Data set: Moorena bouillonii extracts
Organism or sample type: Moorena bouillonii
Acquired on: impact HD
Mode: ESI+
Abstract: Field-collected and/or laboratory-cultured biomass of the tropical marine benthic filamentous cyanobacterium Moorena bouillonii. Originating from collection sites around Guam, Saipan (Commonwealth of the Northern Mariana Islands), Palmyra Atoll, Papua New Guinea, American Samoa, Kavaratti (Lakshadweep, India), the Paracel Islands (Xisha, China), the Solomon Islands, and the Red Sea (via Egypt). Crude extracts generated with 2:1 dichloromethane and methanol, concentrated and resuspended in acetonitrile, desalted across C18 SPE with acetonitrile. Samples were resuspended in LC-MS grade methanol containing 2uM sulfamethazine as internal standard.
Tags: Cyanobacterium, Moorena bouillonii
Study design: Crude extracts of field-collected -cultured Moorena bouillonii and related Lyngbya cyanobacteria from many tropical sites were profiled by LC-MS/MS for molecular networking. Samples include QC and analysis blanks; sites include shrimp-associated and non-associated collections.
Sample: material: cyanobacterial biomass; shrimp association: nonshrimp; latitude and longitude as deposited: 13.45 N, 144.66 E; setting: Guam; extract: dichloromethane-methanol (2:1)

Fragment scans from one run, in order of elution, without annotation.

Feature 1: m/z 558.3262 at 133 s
strong (>30%): 70.031 114.028 300.134 302.149 424.192 506.307
medium (5-30%): 154.064 425.196 524.319 540.315

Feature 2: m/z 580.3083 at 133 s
strong (>30%): 464.185
medium (5-30%): 281.088 380.161 392.161 465.188 580.309
weak (<5%): 308.137 393.165 466.192 562.298

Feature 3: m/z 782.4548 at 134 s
strong (>30%): 142.063 782.454
medium (5-30%): 114.065 168.081 199.126 292.161 469.248 554.305 584.313 697.402

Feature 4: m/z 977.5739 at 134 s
strong (>30%): 977.573
weak (<5%): 464.184 465.185 480.153 562.300 580.307 581.315 594.243 596.277 602.293

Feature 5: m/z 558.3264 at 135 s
strong (>30%): 70.032 114.028 300.133 302.149 424.192 506.307
medium (5-30%): 154.064 425.194 524.320 540.315

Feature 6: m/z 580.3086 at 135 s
strong (>30%): 464.185
medium (5-30%): 281.088 380.161 392.162 465.188 580.308
weak (<5%): 393.165 466.191 562.298

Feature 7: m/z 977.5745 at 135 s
strong (>30%): 977.572
weak (<5%): 464.187 562.293 580.311 581.319 596.275

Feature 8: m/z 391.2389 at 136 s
strong (>30%): 149.000 203.098 249.133 293.136 391.239
medium (5-30%): 86.066 121.037 263.149 349.187 351.290

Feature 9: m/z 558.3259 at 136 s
strong (>30%): 70.031 114.028 300.133 302.149 424.191 506.308
medium (5-30%): 154.064 167.122 425.195 540.316

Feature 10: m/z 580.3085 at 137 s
strong (>30%): 464.185
medium (5-30%): 281.088 380.161 392.162 465.188 580.310
weak (<5%): 308.138 393.165 466.190 562.298

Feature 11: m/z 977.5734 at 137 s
strong (>30%): 977.573
weak (<5%): 464.187 580.308 596.272

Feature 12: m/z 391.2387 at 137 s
strong (>30%): 149.001 203.098 249.133 293.136 351.293 391.238
medium (5-30%): 105.041 196.037 304.193 349.185

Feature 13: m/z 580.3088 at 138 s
strong (>30%): 464.185
medium (5-30%): 281.087 380.161 392.162 465.188 580.308
weak (<5%): 308.136 393.166 466.191 562.298

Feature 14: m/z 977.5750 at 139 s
strong (>30%): 977.573
weak (<5%): 464.185 580.307

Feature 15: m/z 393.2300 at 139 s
strong (>30%): 149.000 203.099 293.136 391.238
medium (5-30%): 105.041 147.092 249.132 333.143 351.155 351.290

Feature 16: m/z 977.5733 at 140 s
strong (>30%): 977.572
weak (<5%): 464.185 580.314

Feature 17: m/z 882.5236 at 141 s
strong (>30%): 882.524
medium (5-30%): 767.457 790.226 850.245
weak (<5%): 140.085 791.228 826.201 851.248 852.244 864.242

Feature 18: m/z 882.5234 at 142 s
strong (>30%): 790.224 850.246 882.524
medium (5-30%): 791.226 792.221 826.198 851.247 852.244 864.237
weak (<5%): 577.061

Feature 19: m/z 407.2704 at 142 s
strong (>30%): 407.270
medium (5-30%): 100.083 365.223
weak (<5%): 95.056 105.041 121.039 123.054 333.145 405.210 405.248

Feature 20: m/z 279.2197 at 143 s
strong (>30%): 67.020 81.038 95.056
medium (5-30%): 91.024 93.040 105.041 107.059 109.073 135.092 149.110

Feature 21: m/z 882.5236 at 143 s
strong (>30%): 790.224 850.245 882.524
medium (5-30%): 791.228 792.223 826.200 851.250 852.245 864.240 866.237

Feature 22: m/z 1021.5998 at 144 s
strong (>30%): 1021.600
weak (<5%): 156.077

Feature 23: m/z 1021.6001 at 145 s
strong (>30%): 1021.600
weak (<5%): 168.079 335.226 353.234

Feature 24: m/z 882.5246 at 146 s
strong (>30%): 790.224 850.245 882.523
medium (5-30%): 791.227 792.221 826.200 851.250 852.244 864.237 866.240

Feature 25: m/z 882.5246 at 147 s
strong (>30%): 790.224 850.245 882.524
medium (5-30%): 791.227 792.221 826.201 828.199 851.247 852.245 864.241

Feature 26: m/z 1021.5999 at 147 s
strong (>30%): 1021.599
weak (<5%): 156.079 168.080 335.222

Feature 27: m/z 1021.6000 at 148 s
strong (>30%): 1021.599
weak (<5%): 168.085

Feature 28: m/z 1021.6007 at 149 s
strong (>30%): 1021.600

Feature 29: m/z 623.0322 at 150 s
strong (>30%): 540.004 623.031
medium (5-30%): 331.945 393.964 413.970 415.967 455.983 475.990 477.986 558.015

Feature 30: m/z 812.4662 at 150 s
strong (>30%): 156.080 812.465
medium (5-30%): 100.083 128.082 157.083 182.098 213.143 243.155 570.300 727.412

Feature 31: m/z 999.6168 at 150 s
strong (>30%): 164.086 263.126 281.174 418.228 999.617
medium (5-30%): 227.123 235.129 333.172 475.286 667.440

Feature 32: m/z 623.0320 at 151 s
strong (>30%): 477.986 540.004 623.032
medium (5-30%): 331.944 393.965 413.971 415.967 455.982 475.991 558.016

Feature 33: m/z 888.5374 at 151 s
strong (>30%): 429.270 542.357 543.360
medium (5-30%): 164.086 275.127 346.229 430.274 790.224 850.243 886.223

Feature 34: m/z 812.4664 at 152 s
strong (>30%): 156.080 213.143 812.467
medium (5-30%): 128.081 182.098 243.156 308.159 418.175 570.300 697.405

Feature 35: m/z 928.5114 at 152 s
strong (>30%): 928.513
weak (<5%): 464.186 467.285 468.288 473.295 580.311 581.300 678.411 813.453 820.488

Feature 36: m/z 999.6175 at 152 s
strong (>30%): 164.086 263.127 281.174 418.228 999.618
medium (5-30%): 227.124 235.129 333.172 436.276 475.287

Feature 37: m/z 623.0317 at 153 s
strong (>30%): 477.986 540.004 623.032
medium (5-30%): 331.945 393.965 413.971 415.967 455.984 475.990 558.016

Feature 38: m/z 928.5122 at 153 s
strong (>30%): 928.512
weak (<5%): 464.183 467.285 473.295 580.314 581.311 678.407 813.446 820.488 886.463

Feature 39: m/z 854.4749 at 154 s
strong (>30%): 851.481 854.474
medium (5-30%): 739.408 850.479 852.482
weak (<5%): 558.297 703.385 740.408 818.455 819.455

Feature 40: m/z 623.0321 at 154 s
strong (>30%): 477.986 540.004 623.032
medium (5-30%): 331.945 393.964 413.971 415.968 455.983 475.990 558.016

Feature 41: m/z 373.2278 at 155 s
strong (>30%): 263.148 373.226
medium (5-30%): 93.039 105.040 119.059 121.075 255.098 276.257 331.177 371.152

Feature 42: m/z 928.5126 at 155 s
strong (>30%): 928.511
weak (<5%): 464.183 467.285 473.295 580.313 678.410 679.423 813.440 820.487 886.465

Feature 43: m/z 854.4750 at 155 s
strong (>30%): 851.481 854.474
medium (5-30%): 739.411 850.478 852.485
weak (<5%): 704.394 736.419 740.413 818.460 819.457

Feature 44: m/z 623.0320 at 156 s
strong (>30%): 477.986 540.004 623.032
medium (5-30%): 331.944 393.964 413.972 415.966 455.983 475.991 558.015

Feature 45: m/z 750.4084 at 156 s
strong (>30%): 378.185 570.341 571.344
medium (5-30%): 165.143 193.140 262.203 290.200 376.168 379.188 572.347

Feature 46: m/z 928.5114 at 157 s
strong (>30%): 928.510
weak (<5%): 464.190 467.284 473.294 580.325 581.303 678.411 813.454 820.490 886.467

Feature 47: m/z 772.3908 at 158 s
strong (>30%): 772.390
medium (5-30%): 446.283 592.324 594.339 624.336 625.339
weak (<5%): 444.268 510.266 593.328 595.343

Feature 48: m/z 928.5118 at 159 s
strong (>30%): 928.511
weak (<5%): 467.284 468.291 473.294 520.282 580.335 678.408 813.455 820.486 886.470

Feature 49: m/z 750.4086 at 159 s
strong (>30%): 378.184 570.342 571.345
medium (5-30%): 165.143 193.140 262.203 290.200 376.169 379.188 572.348

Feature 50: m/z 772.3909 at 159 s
strong (>30%): 772.391
medium (5-30%): 444.268 446.283 592.325 594.340 624.336 625.340
weak (<5%): 510.266 593.328 595.345

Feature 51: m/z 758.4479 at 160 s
strong (>30%): 578.381 638.403 698.425 699.430 758.447
medium (5-30%): 493.326 553.348 579.384 639.408 700.430

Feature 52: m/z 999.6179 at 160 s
strong (>30%): 263.126 267.158 298.201 418.227 592.370 999.618
medium (5-30%): 164.086 227.123 333.173 981.607

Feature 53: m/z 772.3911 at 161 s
strong (>30%): 772.391
medium (5-30%): 446.284 592.324 594.339 624.336 625.339
weak (<5%): 444.269 510.266 593.327 595.343

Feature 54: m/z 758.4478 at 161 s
strong (>30%): 578.380 638.403 639.407 698.425 699.428 758.448
medium (5-30%): 493.326 546.353 553.349 579.384

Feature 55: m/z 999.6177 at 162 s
strong (>30%): 263.125 267.158 298.202 418.228 592.369 999.617
medium (5-30%): 164.086 227.124 333.172 667.441

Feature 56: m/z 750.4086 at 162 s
strong (>30%): 378.184 570.342 571.345
medium (5-30%): 165.143 193.140 262.204 290.200 376.168 379.188 572.348

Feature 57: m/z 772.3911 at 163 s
strong (>30%): 772.391
medium (5-30%): 444.269 446.283 592.323 594.339 624.336 625.339
weak (<5%): 510.266 593.328 595.343

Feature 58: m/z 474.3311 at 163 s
strong (>30%): 95.056 109.074 121.075 177.144 195.156 259.228 277.241 313.219
medium (5-30%): 81.038 107.057

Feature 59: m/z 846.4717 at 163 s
strong (>30%): 156.080
medium (5-30%): 100.083 128.082 213.143 243.156 290.146 397.299 450.165 828.462 846.473

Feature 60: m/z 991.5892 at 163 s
strong (>30%): 991.589
weak (<5%): 515.317 520.286 562.297

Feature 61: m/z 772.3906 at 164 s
strong (>30%): 772.391
medium (5-30%): 444.267 446.283 592.324 594.339 624.336 625.340
weak (<5%): 510.266 593.327 595.344

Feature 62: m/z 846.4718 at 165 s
strong (>30%): 128.082 156.080
medium (5-30%): 100.083 213.143 243.156 290.146 397.300 450.165 818.457 846.473

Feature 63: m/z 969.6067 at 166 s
strong (>30%): 233.113 267.158 281.174 298.202 388.217 592.370 969.605
medium (5-30%): 134.072 497.330 951.594

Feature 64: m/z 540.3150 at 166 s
strong (>30%): 175.128 183.119 221.137 302.149
medium (5-30%): 70.031 137.036 154.064 300.133 303.152 522.303

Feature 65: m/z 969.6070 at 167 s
strong (>30%): 233.113 267.158 281.174 298.202 388.216 592.370 969.607
medium (5-30%): 303.160 370.226 951.597

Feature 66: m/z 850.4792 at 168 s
strong (>30%): 850.479
medium (5-30%): 818.453
weak (<5%): 156.080 554.305 703.390 704.392 735.414 736.417 819.456 820.458

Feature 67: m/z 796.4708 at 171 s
strong (>30%): 156.080 796.471
medium (5-30%): 128.082 164.086 182.098 213.143 292.162 469.248 554.304 711.417

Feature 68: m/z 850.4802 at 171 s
strong (>30%): 850.479
medium (5-30%): 818.450
weak (<5%): 156.080 554.304 555.309 703.388 704.389 735.411 736.418 819.458

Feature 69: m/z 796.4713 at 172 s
strong (>30%): 156.080 796.471
medium (5-30%): 128.082 182.098 213.143 243.156 292.162 469.249 554.304 711.417

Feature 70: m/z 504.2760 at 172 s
strong (>30%): 504.275
medium (5-30%): 100.083 438.727
weak (<5%): 97.035 166.102 244.119 383.209 439.227 495.270 495.769

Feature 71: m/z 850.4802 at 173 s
strong (>30%): 850.479
medium (5-30%): 818.453
weak (<5%): 156.080 504.277 554.302 703.389 735.413 736.419 819.458 820.457

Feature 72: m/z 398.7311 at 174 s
strong (>30%): 100.083 116.044 168.027 292.162
medium (5-30%): 121.038 137.109 161.111 182.044 182.098 208.062

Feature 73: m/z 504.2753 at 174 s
strong (>30%): 504.275
medium (5-30%): 100.083 438.727 439.228
weak (<5%): 97.036 348.181 383.208 469.238 495.267 495.772

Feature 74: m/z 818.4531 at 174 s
strong (>30%): 818.452
medium (5-30%): 703.387
weak (<5%): 156.080 182.100 522.275 576.286 594.296 704.392 705.391 815.488

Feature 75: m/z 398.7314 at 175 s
strong (>30%): 100.083 116.044 168.027 292.162
medium (5-30%): 121.038 135.056 137.108 182.044 182.098 208.062

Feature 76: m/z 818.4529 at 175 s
strong (>30%): 818.453
medium (5-30%): 703.391
weak (<5%): 182.098 504.274 522.275 523.277 576.285 594.298 704.392 705.393

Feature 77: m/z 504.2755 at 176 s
strong (>30%): 504.275
medium (5-30%): 97.036 438.726
weak (<5%): 100.083 208.114 281.175 321.207 348.162 439.227 495.268

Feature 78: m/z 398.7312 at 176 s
strong (>30%): 100.083 116.044 168.027 292.162
medium (5-30%): 121.038 135.056 137.108 182.044 182.098 208.062

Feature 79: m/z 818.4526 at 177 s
strong (>30%): 818.453
medium (5-30%): 703.388
weak (<5%): 182.098 522.277 523.281 554.310 576.284 594.296 704.393 705.391

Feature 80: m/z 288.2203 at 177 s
strong (>30%): 105.042
medium (5-30%): 106.045 122.070 148.053 288.221
weak (<5%): 103.026 190.105 204.122

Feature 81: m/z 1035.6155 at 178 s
strong (>30%): 1035.615
weak (<5%): 1014.638

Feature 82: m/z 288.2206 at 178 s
strong (>30%): 105.042
medium (5-30%): 106.045 122.070 148.053 288.220
weak (<5%): 190.104

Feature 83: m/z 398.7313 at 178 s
strong (>30%): 100.083 116.044 168.027 182.098 292.162
medium (5-30%): 121.039 135.056 137.109 182.044 208.062

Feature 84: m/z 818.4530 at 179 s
strong (>30%): 818.453
medium (5-30%): 703.389
weak (<5%): 182.099 292.160 522.275 523.275 576.283 594.296 704.390 705.391

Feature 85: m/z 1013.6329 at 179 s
strong (>30%): 263.126 267.157 281.174 298.202 418.228 606.386 1013.632
medium (5-30%): 164.086 227.123 511.346

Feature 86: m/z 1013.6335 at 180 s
strong (>30%): 263.126 267.158 281.174 298.201 418.228 606.385 1013.633
medium (5-30%): 164.086 227.123 995.620

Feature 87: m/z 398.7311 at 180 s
strong (>30%): 100.083 116.044 168.027 182.098 292.161
medium (5-30%): 121.039 137.108 182.043 208.062 243.155

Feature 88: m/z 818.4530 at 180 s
strong (>30%): 818.452
medium (5-30%): 703.387
weak (<5%): 156.081 388.196 522.275 526.291 534.276 594.298 704.391 705.396

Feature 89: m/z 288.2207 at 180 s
strong (>30%): 105.042
medium (5-30%): 106.045 122.070 148.053 288.220
weak (<5%): 103.026 190.103 204.120

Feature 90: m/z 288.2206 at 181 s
strong (>30%): 105.042
medium (5-30%): 106.045 122.071 148.053 288.220
weak (<5%): 103.025 149.110 190.105 204.121 218.137

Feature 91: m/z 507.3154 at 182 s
strong (>30%): 86.065 164.086 281.174
medium (5-30%): 100.083 165.089 171.092 227.123 299.186 333.173 384.243

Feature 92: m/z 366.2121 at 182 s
strong (>30%): 147.094 157.079 175.092 211.071 228.099
medium (5-30%): 142.054 210.087 212.080 213.069 366.211

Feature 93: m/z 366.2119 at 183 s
strong (>30%): 147.094 157.079 175.092 211.072 228.099
medium (5-30%): 142.054 210.087 212.079 213.069 366.212

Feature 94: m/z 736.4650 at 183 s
strong (>30%): 159.095 161.111 173.112 175.128 227.164 308.175 322.192 421.305 524.371 556.399

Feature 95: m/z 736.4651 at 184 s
strong (>30%): 159.095 161.111 173.112 175.128 227.164 308.175 322.192 421.305 524.372 556.398

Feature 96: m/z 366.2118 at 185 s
strong (>30%): 147.094 157.079 175.092 211.072 228.099
medium (5-30%): 105.041 142.054 210.087 212.079 213.069

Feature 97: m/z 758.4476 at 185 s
strong (>30%): 578.381 638.403 639.407 698.425 699.429 758.447
medium (5-30%): 390.192 493.326 553.349 579.385

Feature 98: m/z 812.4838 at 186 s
strong (>30%): 164.086 275.127 346.229 429.270 542.357 543.361
medium (5-30%): 86.065 347.233 430.274 544.363

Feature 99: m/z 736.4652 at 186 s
strong (>30%): 133.077 159.095 161.111 173.112 175.128 227.164 308.175 322.192 421.305 524.371

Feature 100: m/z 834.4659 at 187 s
strong (>30%): 834.466
medium (5-30%): 737.413 774.445
weak (<5%): 164.086 346.166 425.713 542.357 677.392 738.416 775.447

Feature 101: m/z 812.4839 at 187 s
strong (>30%): 164.086 275.127 346.229 429.270 542.357 543.360
medium (5-30%): 86.065 347.233 430.273 544.363

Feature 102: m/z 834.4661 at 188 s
strong (>30%): 834.465
medium (5-30%): 737.413 774.445
weak (<5%): 164.087 346.165 514.362 677.391 678.394 738.415 775.448

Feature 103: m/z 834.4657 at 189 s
strong (>30%): 834.466
medium (5-30%): 737.411 774.445
weak (<5%): 164.086 346.166 425.712 514.363 677.392 738.416 775.449

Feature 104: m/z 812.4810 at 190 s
strong (>30%): 164.086 275.127 346.229 429.270 542.357 543.361
medium (5-30%): 86.065 156.080 347.232 430.274

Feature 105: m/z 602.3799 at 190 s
strong (>30%): 164.086 275.127 429.270
medium (5-30%): 86.065 121.039 165.089 244.083 276.131 430.273 542.355

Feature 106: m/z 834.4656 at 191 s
strong (>30%): 834.463
medium (5-30%): 737.413 774.448
weak (<5%): 164.087 346.166 514.362 677.389 678.395 738.415 775.447

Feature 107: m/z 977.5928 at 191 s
strong (>30%): 222.133 335.224
medium (5-30%): 223.136 324.219 336.227 545.368
weak (<5%): 437.308

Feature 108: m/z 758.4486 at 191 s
strong (>30%): 211.127 324.219 437.308 638.403 698.425 758.446
medium (5-30%): 164.086 325.222 578.381 639.407

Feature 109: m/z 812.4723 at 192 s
strong (>30%): 156.080 164.086 429.270 542.357 812.466
medium (5-30%): 128.082 213.143 275.127 308.158 346.230

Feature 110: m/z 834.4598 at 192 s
strong (>30%): 834.455
weak (<5%): 164.086 388.197 677.390 719.383 720.387 737.410 738.417 774.442 775.447

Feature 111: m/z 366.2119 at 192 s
strong (>30%): 157.079 175.092 211.072 228.099
medium (5-30%): 147.094 210.088 212.077 213.069 230.097 366.212

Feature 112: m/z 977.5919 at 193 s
strong (>30%): 222.133 335.224
medium (5-30%): 223.136 324.219 336.227 545.367
weak (<5%): 437.307

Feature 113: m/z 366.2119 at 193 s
strong (>30%): 157.079 175.092 211.071 228.099
medium (5-30%): 147.094 210.087 212.077 213.069 230.096 366.211

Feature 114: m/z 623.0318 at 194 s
strong (>30%): 540.005 623.032
medium (5-30%): 393.964 413.971 415.967 455.984 475.990 477.985 541.007 558.016

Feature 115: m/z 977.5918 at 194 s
strong (>30%): 222.133 335.224
medium (5-30%): 223.136 324.218 336.227 545.367
weak (<5%): 437.309

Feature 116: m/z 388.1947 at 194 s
strong (>30%): 388.194
weak (<5%): 105.043 109.073 117.043 149.001 157.078 175.093 192.120 343.087 352.215

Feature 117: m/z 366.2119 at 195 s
strong (>30%): 157.079 175.092 211.072 228.100
medium (5-30%): 147.094 210.087 212.077 213.069 230.096 366.212

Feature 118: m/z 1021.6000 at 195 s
strong (>30%): 1021.600
